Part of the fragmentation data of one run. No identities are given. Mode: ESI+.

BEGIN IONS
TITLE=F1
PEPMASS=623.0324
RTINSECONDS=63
289.9437 7
331.9526 11
351.9608 10
353.9575 6
393.9704 25
413.9781 17
415.9735 15
455.9873 20
475.9949 23
477.9893 41
540.0064 100
541.0092 12
558.0158 33
623.0315 93
END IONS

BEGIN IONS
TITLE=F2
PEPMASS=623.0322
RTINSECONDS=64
289.9424 8
331.9533 11
351.9591 9
393.9699 23
413.9750 15
415.9728 11
455.9865 19
457.9835 7
475.9932 23
477.9889 39
540.0054 100
541.0091 11
558.0166 35
623.0318 88
END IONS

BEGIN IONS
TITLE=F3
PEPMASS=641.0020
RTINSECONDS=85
229.0912 25
231.0511 32
235.1076 25
259.0696 27
280.1345 23
288.9031 35
312.0009 23
336.0504 32
355.1588 23
380.0340 31
415.0316 30
541.9896 29
602.0293 100
603.0362 38
END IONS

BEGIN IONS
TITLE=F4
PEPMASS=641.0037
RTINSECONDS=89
231.0586 24
268.9889 25
340.1339 25
353.1794 31
366.0789 24
413.1538 27
428.2115 28
433.2024 35
520.0063 29
531.0187 35
540.9772 28
602.0268 100
605.1192 24
622.0311 39
END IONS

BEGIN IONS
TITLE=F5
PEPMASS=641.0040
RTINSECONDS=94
275.1003 22
295.1171 16
339.0298 18
360.8750 16
363.2625 16
417.0692 17
422.0469 19
507.1146 18
537.0430 19
538.0155 28
540.0118 17
602.0156 100
603.0247 27
END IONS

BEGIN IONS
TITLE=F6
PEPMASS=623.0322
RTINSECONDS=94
289.9416 8
331.9524 13
351.9604 8
393.9697 22
413.9755 13
415.9712 14
455.9870 18
457.9843 6
475.9923 23
477.9880 40
540.0049 100
541.0082 12
558.0155 31
623.0313 91
END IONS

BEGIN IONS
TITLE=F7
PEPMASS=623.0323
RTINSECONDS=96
289.9439 8
331.9537 12
351.9602 10
393.9695 23
413.9779 13
415.9737 13
455.9866 20
457.9832 7
475.9933 24
477.9905 37
540.0063 100
541.0107 11
558.0166 31
623.0319 90
END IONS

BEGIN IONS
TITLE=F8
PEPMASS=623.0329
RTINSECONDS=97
289.9434 7
331.9541 13
351.9607 8
393.9713 22
413.9763 13
415.9718 16
455.9859 19
457.9838 6
475.9947 24
477.9898 38
540.0053 100
541.0074 13
558.0170 33
623.0302 97
END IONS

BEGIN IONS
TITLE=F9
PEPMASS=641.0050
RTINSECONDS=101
221.0464 18
231.0867 18
297.1238 18
301.0738 16
326.1617 16
354.1186 16
405.3093 18
409.1479 16
436.0756 18
438.0573 18
467.1563 16
501.1490 16
602.0195 100
603.0341 58
END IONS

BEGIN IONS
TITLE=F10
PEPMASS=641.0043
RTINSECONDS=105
177.0416 22
234.0064 26
346.0866 23
434.9657 27
441.1428 33
495.1554 22
565.6304 27
602.0195 100
END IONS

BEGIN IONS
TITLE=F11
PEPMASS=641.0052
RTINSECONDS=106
239.0885 37
259.0813 45
276.0829 37
289.1203 40
316.9288 44
325.1985 51
357.1865 36
450.5220 37
455.0938 35
458.9334 41
513.1555 44
591.9764 38
602.0211 100
603.0400 45
END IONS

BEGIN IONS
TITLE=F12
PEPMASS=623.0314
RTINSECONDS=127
289.9433 8
331.9538 13
351.9612 11
393.9702 25
413.9780 16
415.9721 14
455.9869 19
457.9841 7
475.9944 25
477.9899 41
540.0063 100
541.0089 12
558.0160 37
623.0312 97
END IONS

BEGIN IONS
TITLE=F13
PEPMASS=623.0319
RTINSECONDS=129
289.9425 8
331.9535 11
351.9595 9
393.9701 22
413.9763 15
415.9718 14
455.9870 20
457.9819 6
475.9937 23
477.9895 39
540.0071 100
541.0094 11
558.0155 34
623.0326 95
END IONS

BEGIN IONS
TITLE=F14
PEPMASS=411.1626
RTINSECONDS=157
106.0749 8
111.0117 8
149.0372 9
162.0603 8
197.1288 9
207.1042 7
213.1219 8
218.0676 8
222.0996 8
271.0918 8
337.2112 13
409.1814 14
409.2153 14
411.1610 100
END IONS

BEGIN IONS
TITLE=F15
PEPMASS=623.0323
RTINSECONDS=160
289.9430 7
331.9529 13
351.9598 9
393.9707 23
413.9773 14
415.9725 17
455.9870 21
457.9820 6
475.9945 23
477.9890 40
540.0058 100
541.0093 12
558.0166 34
623.0319 85
END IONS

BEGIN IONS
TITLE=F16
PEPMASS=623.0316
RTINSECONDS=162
289.9444 5
331.9545 14
351.9604 7
393.9705 22
413.9776 15
415.9731 14
455.9885 22
457.9832 6
475.9950 24
477.9901 36
540.0069 100
541.0098 11
558.0173 36
623.0334 89
END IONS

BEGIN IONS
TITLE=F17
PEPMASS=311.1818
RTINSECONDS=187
119.0812 6
131.0540 5
143.0789 5
149.0967 5
161.0904 10
165.0923 5
191.0660 10
205.0851 6
205.1281 5
213.1286 6
246.1060 8
279.1073 5
309.1628 13
311.1835 100
END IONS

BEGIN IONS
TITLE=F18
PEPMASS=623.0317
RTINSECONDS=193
289.9436 7
331.9528 12
351.9590 9
353.9550 6
393.9711 22
413.9771 16
415.9723 14
455.9886 18
475.9940 23
477.9885 39
540.0060 100
541.0089 12
558.0178 30
623.0330 88
END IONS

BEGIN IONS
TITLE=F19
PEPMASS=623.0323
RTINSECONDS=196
289.9441 8
331.9535 11
351.9614 9
393.9702 22
413.9766 15
415.9728 15
455.9882 22
457.9844 7
475.9948 21
477.9886 42
540.0060 99
541.0089 12
558.0159 36
623.0320 100
END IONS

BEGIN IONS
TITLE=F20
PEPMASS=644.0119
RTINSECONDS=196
98.9844 7
313.1943 11
315.1260 7
327.1308 7
353.2075 8
355.1715 100
356.1727 17
357.1803 6
369.1525 8
378.1595 7
503.2467 8
567.1249 6
602.0264 6
644.0109 13
END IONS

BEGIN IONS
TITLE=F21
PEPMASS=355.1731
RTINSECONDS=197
131.0815 10
135.0810 8
145.1017 6
153.0897 6
159.0908 6
162.0916 6
166.0500 9
216.0565 6
222.1096 6
225.0730 5
229.1265 5
353.1612 9
353.1946 10
355.1723 100
END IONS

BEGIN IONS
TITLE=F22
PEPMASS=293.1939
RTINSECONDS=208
156.1380 4
194.0862 6
207.0903 3
207.1314 3
212.0949 21
230.1052 93
231.1077 10
239.1061 4
248.1168 100
249.1207 8
257.1164 36
258.1212 4
275.1311 5
283.1709 3
END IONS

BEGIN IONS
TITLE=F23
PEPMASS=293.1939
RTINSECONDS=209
156.1352 5
194.0842 5
207.0889 5
211.1269 4
212.0944 17
230.1050 100
231.1103 10
239.1071 6
248.1171 87
249.1209 10
253.1191 5
257.1158 36
258.1151 5
275.1289 6
END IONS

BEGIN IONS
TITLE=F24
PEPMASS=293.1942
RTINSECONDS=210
121.1025 5
175.0670 5
193.0763 6
194.0860 8
207.0903 5
212.0946 11
230.1055 86
231.1082 17
248.1160 100
249.1195 8
253.1189 8
254.1209 5
257.1177 34
271.1324 6
END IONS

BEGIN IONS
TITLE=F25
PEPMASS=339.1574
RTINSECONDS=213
117.0696 9
133.0613 7
143.0515 6
157.1071 7
161.0969 9
162.0592 6
165.0880 6
166.0493 56
180.0642 17
204.1013 12
222.1112 100
223.1142 12
256.1303 7
337.1611 8
END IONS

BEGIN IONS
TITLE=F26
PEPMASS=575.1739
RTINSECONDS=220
173.0181 15
187.0728 9
187.1586 9
198.0831 7
229.0700 14
260.1252 9
281.0737 25
317.0868 46
318.0904 10
383.1716 7
417.1940 8
432.1650 8
573.3032 9
575.1686 100
END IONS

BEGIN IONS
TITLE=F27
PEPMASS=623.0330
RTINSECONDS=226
289.9427 7
331.9543 12
351.9609 7
393.9705 23
413.9775 16
415.9725 15
455.9878 22
457.9818 7
475.9936 24
477.9893 36
540.0073 100
541.0086 11
558.0182 32
623.0334 92
END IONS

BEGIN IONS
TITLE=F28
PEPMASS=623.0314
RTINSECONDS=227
289.9428 7
331.9535 13
351.9589 10
393.9691 24
413.9781 13
415.9718 17
455.9872 22
457.9831 6
475.9932 21
477.9883 39
540.0062 100
541.0076 12
558.0145 35
623.0329 89
END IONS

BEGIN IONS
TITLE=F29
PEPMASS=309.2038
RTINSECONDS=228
107.0888 8
109.1014 10
121.0986 12
161.0904 9
163.1102 9
175.1091 12
203.0597 9
219.0685 8
230.0856 8
276.1093 8
290.2301 9
291.1851 8
293.2044 7
309.2036 100
END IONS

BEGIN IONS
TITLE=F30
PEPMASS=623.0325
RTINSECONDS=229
289.9430 7
331.9534 12
351.9610 8
393.9706 23
413.9774 14
415.9722 12
455.9883 23
457.9853 6
475.9937 23
477.9904 40
540.0067 100
541.0112 12
558.0177 32
623.0333 91
END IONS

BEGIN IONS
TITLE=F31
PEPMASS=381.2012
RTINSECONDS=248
109.1044 1
136.0390 4
154.0536 3
166.0501 18
167.0520 2
180.0612 4
204.0998 11
205.1022 1
205.1297 2
222.1123 100
223.1123 8
224.1167 2
354.9615 2
379.2445 2
END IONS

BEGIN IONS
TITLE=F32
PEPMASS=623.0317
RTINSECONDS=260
289.9431 7
331.9525 10
351.9601 9
393.9698 22
413.9745 16
415.9708 14
455.9866 17
457.9821 7
475.9917 25
477.9872 41
540.0037 100
541.0063 13
558.0151 32
623.0293 98
END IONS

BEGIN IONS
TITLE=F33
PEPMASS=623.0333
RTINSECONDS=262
289.9419 8
331.9518 12
351.9601 9
393.9684 22
413.9747 13
415.9713 14
455.9856 20
457.9838 6
475.9924 22
477.9881 42
540.0046 100
541.0073 12
558.0140 30
623.0309 97
END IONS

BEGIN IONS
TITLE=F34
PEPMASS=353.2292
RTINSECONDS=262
107.0846 7
119.0835 7
121.1024 10
136.1164 7
156.0787 8
161.1398 7
180.0273 8
181.1192 10
201.1253 8
206.1182 7
247.0847 14
351.2142 15
351.2665 7
353.2296 100
END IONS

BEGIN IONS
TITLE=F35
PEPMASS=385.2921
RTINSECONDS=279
147.1159 14
149.1295 6
189.0864 8
197.1289 7
199.1070 7
229.0876 6
246.2267 8
267.0859 10
273.1013 10
283.0909 7
286.1930 7
353.2045 7
383.2730 6
385.2905 100
END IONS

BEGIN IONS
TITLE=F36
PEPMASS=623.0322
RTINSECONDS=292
331.9544 12
351.9581 9
393.9725 24
413.9764 16
415.9724 13
455.9875 23
457.9824 7
475.9937 22
477.9885 36
478.9871 6
540.0054 100
541.0074 12
558.0165 33
623.0305 99
END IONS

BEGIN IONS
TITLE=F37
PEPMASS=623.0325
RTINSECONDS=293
289.9434 7
331.9543 13
351.9595 9
393.9708 22
413.9757 18
415.9729 15
455.9878 20
457.9822 7
475.9941 25
477.9879 39
540.0043 100
541.0062 12
558.0143 32
623.0300 89
END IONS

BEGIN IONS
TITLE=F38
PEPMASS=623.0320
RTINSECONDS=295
287.9474 6
289.9422 8
331.9525 13
351.9582 8
393.9702 22
413.9755 16
415.9742 13
455.9878 21
475.9942 24
477.9894 43
540.0071 100
541.0101 11
558.0173 32
623.0347 90
END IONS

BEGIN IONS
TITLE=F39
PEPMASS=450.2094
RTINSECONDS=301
105.0688 17
143.0822 5
159.1006 6
161.1314 7
188.1427 91
189.1462 17
210.1237 7
270.1451 18
330.1674 55
331.1694 7
390.1866 95
391.1931 17
392.1930 5
450.2098 100
END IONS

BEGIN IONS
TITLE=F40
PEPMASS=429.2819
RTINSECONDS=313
121.1010 6
145.0989 5
160.1155 5
161.0949 8
187.1153 4
221.0538 4
225.1464 28
226.1497 7
283.0912 4
287.1970 5
369.1868 4
387.2312 11
388.2470 4
429.2804 100
END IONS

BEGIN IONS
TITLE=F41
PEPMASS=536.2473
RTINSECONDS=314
131.0866 28
132.0920 13
144.0792 8
187.1453 7
214.1580 97
215.1608 9
236.1409 10
296.1616 24
297.1638 7
356.1847 25
416.2046 43
476.2240 83
477.2282 21
536.2470 100
END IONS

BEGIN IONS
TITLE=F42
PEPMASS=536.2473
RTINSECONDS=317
117.0707 10
131.0834 10
132.0928 10
144.0805 12
159.1146 8
214.1588 100
232.1724 7
292.1915 8
296.1605 18
356.1874 16
416.2093 32
476.2242 77
477.2255 19
536.2502 71
END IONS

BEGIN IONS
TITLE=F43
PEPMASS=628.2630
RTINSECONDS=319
157.1017 27
171.1150 28
185.1313 28
199.1156 40
217.1167 17
245.1546 64
327.1570 25
387.1814 23
447.2013 25
507.2217 44
508.2128 17
567.2405 100
568.2431 35
628.2632 35
END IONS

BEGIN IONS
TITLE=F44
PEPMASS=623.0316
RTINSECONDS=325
240.1748 13
331.9548 16
351.9621 9
393.9719 22
413.9788 17
415.9735 14
455.9889 19
475.9959 26
477.9915 41
540.0078 100
541.0133 13
558.0197 34
562.2653 18
623.0358 89
END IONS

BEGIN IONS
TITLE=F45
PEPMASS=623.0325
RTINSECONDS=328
289.9440 7
331.9540 13
351.9613 8
393.9709 25
413.9774 14
415.9738 14
455.9876 20
457.9838 7
475.9940 23
477.9901 38
540.0066 100
541.0101 11
558.0179 32
623.0327 87
END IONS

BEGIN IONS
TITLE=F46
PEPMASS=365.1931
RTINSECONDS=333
105.0705 8
119.0679 5
133.0998 5
149.0997 5
150.9617 5
151.0751 5
175.1476 5
179.9895 5
235.0789 4
240.1998 5
245.1743 5
282.9852 5
363.1786 6
365.1889 100
END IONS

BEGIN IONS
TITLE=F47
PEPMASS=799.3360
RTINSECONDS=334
109.1032 8
203.1842 8
237.1638 22
297.1856 29
299.2003 8
337.1033 36
358.2097 8
439.2027 8
499.2203 8
619.2823 13
679.2927 31
739.3242 46
740.3173 10
799.3387 100
END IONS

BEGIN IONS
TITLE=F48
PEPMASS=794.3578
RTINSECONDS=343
292.2056 29
293.2079 8
352.2282 9
407.3319 4
494.2537 4
554.2737 7
614.2986 8
615.2986 5
674.3145 17
675.3145 4
734.3322 40
735.3460 9
736.3443 5
794.3563 100
END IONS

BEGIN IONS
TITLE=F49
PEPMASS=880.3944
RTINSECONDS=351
184.0725 4
318.2211 12
378.2437 5
379.2501 5
520.2717 4
580.2909 4
581.2758 3
700.3354 4
760.3508 8
761.3622 5
820.3715 26
821.3774 13
822.3747 4
880.3969 100
END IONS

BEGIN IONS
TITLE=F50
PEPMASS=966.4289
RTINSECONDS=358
165.1036 3
222.1370 4
225.0397 4
239.0981 5
355.0744 3
404.2574 7
464.2762 5
584.3337 4
786.3743 4
846.3887 11
847.3851 3
906.4004 18
907.4037 13
966.4320 100
END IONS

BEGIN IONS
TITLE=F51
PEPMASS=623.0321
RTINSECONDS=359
289.9430 7
331.9546 10
351.9600 7
393.9697 20
413.9751 15
415.9732 14
455.9870 20
457.9836 6
475.9937 19
477.9895 40
540.0057 91
541.0103 10
558.0156 34
623.0325 100
END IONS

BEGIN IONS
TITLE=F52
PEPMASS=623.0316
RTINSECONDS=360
287.9473 6
289.9427 7
331.9529 12
351.9615 9
393.9698 22
413.9768 16
415.9732 13
455.9858 18
475.9944 25
477.9890 38
540.0059 100
541.0086 12
558.0155 30
623.0319 84
END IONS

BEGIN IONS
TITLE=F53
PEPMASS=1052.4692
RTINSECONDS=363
120.0842 3
245.1522 3
319.1756 3
371.1754 5
430.2779 11
627.3449 3
731.4006 3
812.3901 4
844.3322 3
932.4161 9
933.4133 4
992.4503 16
993.4761 8
1052.4692 100
END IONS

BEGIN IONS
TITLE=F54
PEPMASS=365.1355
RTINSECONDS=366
98.9720 5
105.0349 12
135.1158 5
165.0931 6
167.1039 5
170.0253 5
183.0798 8
223.1004 5
233.0754 5
267.2635 5
307.1504 5
326.2139 5
345.1916 5
365.1380 100
END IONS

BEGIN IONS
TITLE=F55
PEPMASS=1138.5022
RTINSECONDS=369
169.1241 5
247.0846 4
296.2362 4
345.2097 4
453.3335 4
467.2004 6
479.3692 4
518.3354 4
622.0346 4
958.4545 4
1078.4817 10
1079.4557 4
1079.5090 6
1138.5059 100
END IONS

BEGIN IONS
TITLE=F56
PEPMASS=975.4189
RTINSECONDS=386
141.0928 9
155.0875 9
181.1005 11
183.1142 10
309.1010 9
353.2252 9
473.2701 9
675.3384 10
735.3440 10
855.3801 16
856.3799 12
915.3807 30
916.4277 12
975.4276 100
END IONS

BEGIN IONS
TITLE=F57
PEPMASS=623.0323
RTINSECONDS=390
289.9438 8
331.9544 15
351.9601 7
393.9705 22
413.9758 16
415.9739 14
455.9874 18
457.9848 6
475.9937 22
477.9908 39
540.0068 100
541.0098 11
558.0164 35
623.0328 89
END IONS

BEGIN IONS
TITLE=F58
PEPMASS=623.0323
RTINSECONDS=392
289.9429 9
331.9533 10
351.9613 9
393.9720 25
413.9763 16
415.9747 15
455.9885 22
457.9840 6
475.9936 26
477.9902 40
540.0067 100
541.0114 12
558.0190 33
623.0324 97
END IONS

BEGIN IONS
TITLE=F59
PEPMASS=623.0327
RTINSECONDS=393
289.9431 7
331.9523 10
351.9591 9
393.9707 25
413.9754 11
415.9719 14
455.9866 19
457.9820 6
475.9916 19
477.9889 41
540.0051 100
541.0059 13
558.0165 33
623.0322 93
END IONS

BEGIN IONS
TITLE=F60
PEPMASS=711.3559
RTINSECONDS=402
155.0691 10
171.1178 15
173.1311 11
189.0929 13
189.1299 9
199.1095 12
217.1220 100
218.1250 15
239.1320 8
277.1465 16
295.1584 20
457.2138 11
539.2156 10
711.3583 29
END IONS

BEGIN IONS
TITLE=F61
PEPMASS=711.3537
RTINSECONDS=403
155.0678 16
171.1176 12
173.0968 7
181.1008 9
189.0923 13
217.1217 100
218.1279 21
235.1326 16
239.1311 8
295.1612 10
355.1823 16
539.2117 10
651.3287 10
711.3574 39
END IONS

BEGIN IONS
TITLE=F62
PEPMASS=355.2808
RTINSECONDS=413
97.0457 6
119.0888 8
137.0920 14
140.0849 6
161.1324 7
163.0787 6
164.1062 12
165.0948 8
200.1230 19
275.2020 9
293.2097 8
313.2810 7
331.3013 7
355.2816 100
END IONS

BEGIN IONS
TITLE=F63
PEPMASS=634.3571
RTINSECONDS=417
214.1587 13
233.1544 24
260.1650 41
261.1670 14
278.1774 31
279.1843 9
320.1845 13
338.1951 14
388.1712 10
462.2027 13
514.3255 20
574.3355 32
575.3428 14
634.3564 100
END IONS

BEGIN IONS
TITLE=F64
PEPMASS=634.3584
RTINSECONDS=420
133.1026 15
194.1172 12
202.1624 13
214.1601 17
216.1733 16
260.1644 55
278.1745 37
279.1771 14
320.1843 17
454.2980 22
462.2123 11
514.3105 17
574.3315 45
634.3559 100
END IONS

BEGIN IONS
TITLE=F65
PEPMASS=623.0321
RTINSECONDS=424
287.9481 6
289.9420 8
331.9537 10
351.9611 8
393.9707 19
413.9778 12
415.9731 13
455.9879 21
475.9944 25
477.9901 39
540.0060 96
541.0092 11
558.0166 34
623.0319 100
END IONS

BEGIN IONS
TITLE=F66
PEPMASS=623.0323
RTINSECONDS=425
287.9467 5
289.9424 7
331.9538 12
351.9601 10
393.9707 22
413.9773 12
415.9728 17
455.9883 21
475.9935 21
477.9900 43
540.0064 99
541.0067 12
558.0179 38
623.0327 100
END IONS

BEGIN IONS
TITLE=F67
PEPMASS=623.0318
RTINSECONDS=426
289.9441 10
331.9544 13
351.9586 12
393.9698 24
413.9762 22
415.9712 17
455.9860 22
457.9848 8
475.9935 26
477.9901 42
540.0054 100
541.0096 14
558.0165 39
623.0314 91
END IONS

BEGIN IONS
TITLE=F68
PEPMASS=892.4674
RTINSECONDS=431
184.0740 10
320.2006 9
338.2152 17
339.2116 10
359.0325 9
363.2040 9
398.2325 25
399.2380 9
424.2478 9
476.2780 10
521.2914 9
772.4141 12
832.4591 23
892.4698 100
END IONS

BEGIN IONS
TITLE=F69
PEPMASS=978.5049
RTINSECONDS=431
131.0873 9
239.0936 9
299.0583 20
318.2239 16
364.2263 20
365.2279 10
424.2430 15
484.2694 15
604.3114 9
858.4696 11
918.4616 11
918.4894 14
919.4774 15
978.4977 100
END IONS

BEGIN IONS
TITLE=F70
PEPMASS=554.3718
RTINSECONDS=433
175.1292 9
233.1730 21
283.2648 11
331.2053 8
340.3221 24
371.2386 9
389.2533 17
447.2929 13
497.2976 10
503.3173 11
505.3295 17
552.3246 9
552.4243 8
554.3746 100
END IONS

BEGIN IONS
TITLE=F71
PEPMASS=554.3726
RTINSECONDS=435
109.0984 9
241.1083 11
313.1972 11
314.2051 9
331.2061 11
340.3239 19
371.2429 8
389.2535 27
447.2917 10
497.2874 32
498.2859 10
505.3326 9
506.3411 10
554.3736 100
END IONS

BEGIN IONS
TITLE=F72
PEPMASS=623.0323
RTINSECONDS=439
393.9698 18
455.9879 17
466.2352 17
475.9939 18
477.9903 34
521.2559 23
538.2556 72
539.2614 17
540.0064 93
558.0165 29
565.2444 48
566.2498 24
607.2551 16
623.0318 100
END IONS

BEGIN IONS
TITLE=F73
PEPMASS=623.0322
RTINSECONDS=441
289.9427 7
331.9536 10
351.9604 9
393.9704 24
413.9770 18
415.9720 15
455.9867 24
475.9921 24
477.9886 41
538.2573 7
540.0048 100
541.0099 11
558.0173 37
623.0314 98
END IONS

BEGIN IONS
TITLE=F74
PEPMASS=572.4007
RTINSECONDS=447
109.1010 16
117.0896 27
157.1203 16
175.1318 42
233.1749 19
313.1985 26
331.2055 32
389.2480 100
390.2561 30
447.2919 76
448.2959 19
505.3319 41
563.3721 28
564.3798 20
END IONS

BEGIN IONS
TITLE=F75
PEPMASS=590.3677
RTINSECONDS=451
207.1387 13
223.0941 10
234.1485 36
262.1427 21
280.1563 24
418.2217 12
478.2445 13
487.2474 25
530.3438 40
531.2385 44
531.3416 9
532.2453 42
533.2427 11
590.3654 100
END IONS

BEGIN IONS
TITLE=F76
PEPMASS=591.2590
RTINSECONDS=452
207.1360 7
234.1485 16
262.1442 5
280.1564 14
418.2177 4
459.2122 6
487.2481 11
530.3418 16
531.2410 11
531.3440 4
532.2460 12
533.2548 25
534.2510 6
591.2599 100
END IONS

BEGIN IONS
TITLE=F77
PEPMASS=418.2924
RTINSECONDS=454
109.0629 7
127.0740 9
137.0577 11
141.0896 25
169.0877 8
173.0749 8
183.0665 11
189.0915 10
211.1411 7
304.1541 10
306.1700 21
307.1655 8
416.2689 7
418.2909 100
END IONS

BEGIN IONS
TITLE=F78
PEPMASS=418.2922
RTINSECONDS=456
107.0843 2
115.0546 3
129.0715 3
135.1150 2
153.0584 4
194.0892 2
221.0829 2
304.1504 6
305.1620 3
306.1700 16
307.1747 2
358.2532 2
416.2719 2
418.2928 100
END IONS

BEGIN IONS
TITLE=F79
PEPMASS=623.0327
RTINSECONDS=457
289.9418 6
331.9539 14
351.9589 9
393.9709 24
413.9771 15
415.9714 15
455.9890 19
475.9947 27
477.9892 51
478.9872 7
540.0061 100
541.0096 14
558.0166 33
623.0341 91
END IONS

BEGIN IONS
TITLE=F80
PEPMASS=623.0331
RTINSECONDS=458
289.9425 9
331.9560 11
351.9603 13
393.9691 25
413.9766 16
415.9725 13
455.9868 20
457.9837 9
475.9945 23
477.9901 41
540.0065 100
541.0095 16
558.0157 33
623.0309 99
END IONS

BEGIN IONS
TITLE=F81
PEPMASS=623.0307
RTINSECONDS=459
289.9414 8
331.9542 11
351.9591 7
393.9685 27
413.9734 11
415.9727 13
455.9859 21
457.9844 9
475.9924 21
477.9895 36
540.0056 100
541.0085 10
558.0170 34
623.0314 82
END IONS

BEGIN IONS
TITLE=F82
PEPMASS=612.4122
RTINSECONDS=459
117.0897 11
175.1311 11
215.1473 6
233.1767 8
322.1669 6
331.2057 8
371.2431 8
389.2522 22
447.2979 19
448.3062 10
505.3214 15
539.2407 10
563.3862 10
612.4191 100
END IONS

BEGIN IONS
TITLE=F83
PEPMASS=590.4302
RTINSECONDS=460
115.0768 67
117.0897 48
175.1326 68
233.1722 48
251.1839 23
260.1179 23
278.1401 23
281.1469 26
528.3264 34
530.3412 43
533.2491 100
587.3995 26
587.4382 39
588.3442 49
END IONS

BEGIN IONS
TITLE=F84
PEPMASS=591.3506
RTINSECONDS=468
190.1212 20
235.1326 57
236.1361 17
263.1269 55
281.1363 21
286.1444 22
322.1659 39
350.1616 18
419.2069 19
531.2386 38
531.3263 38
532.3367 20
533.2503 48
591.3514 100
END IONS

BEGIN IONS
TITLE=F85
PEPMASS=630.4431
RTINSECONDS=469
117.0910 34
157.1217 29
175.1330 65
233.1742 54
242.1023 34
308.1484 23
331.2057 35
371.2455 22
389.2498 100
447.2875 96
448.2948 38
505.3358 69
563.3716 44
621.4146 24
END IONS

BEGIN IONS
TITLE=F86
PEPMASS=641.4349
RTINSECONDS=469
117.0913 21
175.1330 22
233.1745 12
251.1434 12
313.1991 16
363.2687 19
381.2715 12
389.2496 23
390.2582 11
423.2800 14
447.2926 39
505.3375 31
563.3782 28
641.4352 100
END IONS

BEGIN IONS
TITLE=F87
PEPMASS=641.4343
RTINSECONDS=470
115.0736 12
117.0905 15
175.1340 14
233.1802 16
363.2651 12
371.2382 9
381.2756 14
389.2487 27
447.2918 29
448.2904 12
506.3362 10
564.3805 9
621.4209 10
641.4323 100
END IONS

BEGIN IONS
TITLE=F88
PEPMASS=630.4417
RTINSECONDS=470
117.0900 41
175.1325 58
233.1743 50
308.1498 20
313.1946 34
331.2068 26
371.2419 18
389.2505 100
447.2937 98
448.2979 17
460.2682 18
505.3365 54
506.3369 16
563.3816 57
END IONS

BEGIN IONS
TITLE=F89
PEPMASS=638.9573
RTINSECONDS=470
117.0899 39
175.1322 67
233.1756 48
331.2068 41
389.2491 63
390.2619 23
423.2830 43
447.2926 100
505.3330 61
506.3375 29
563.3815 43
636.4066 54
637.2662 30
637.4025 30
END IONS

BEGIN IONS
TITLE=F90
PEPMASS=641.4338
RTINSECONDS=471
117.0914 41
175.1311 11
233.1755 23
234.1756 10
313.1991 16
331.2078 19
371.2382 10
389.2562 31
447.2947 31
448.2953 11
505.3383 22
563.3776 25
621.4103 15
641.4340 100
END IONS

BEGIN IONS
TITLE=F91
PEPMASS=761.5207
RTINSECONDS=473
121.1022 3
138.0923 5
171.0995 4
184.0727 100
185.0764 7
189.1114 6
261.2157 3
272.2596 6
290.2481 4
411.3641 16
412.3581 4
429.3702 16
430.3684 5
759.5709 3
END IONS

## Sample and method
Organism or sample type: Atta texana
MS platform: maXis
Sample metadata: material: fungus garden; method: C18 reversed phase LC, maXis Q-TOF, ESI positive; extract: dichloromethane-methanol (2:1); setting: fungus garden layer A
Title: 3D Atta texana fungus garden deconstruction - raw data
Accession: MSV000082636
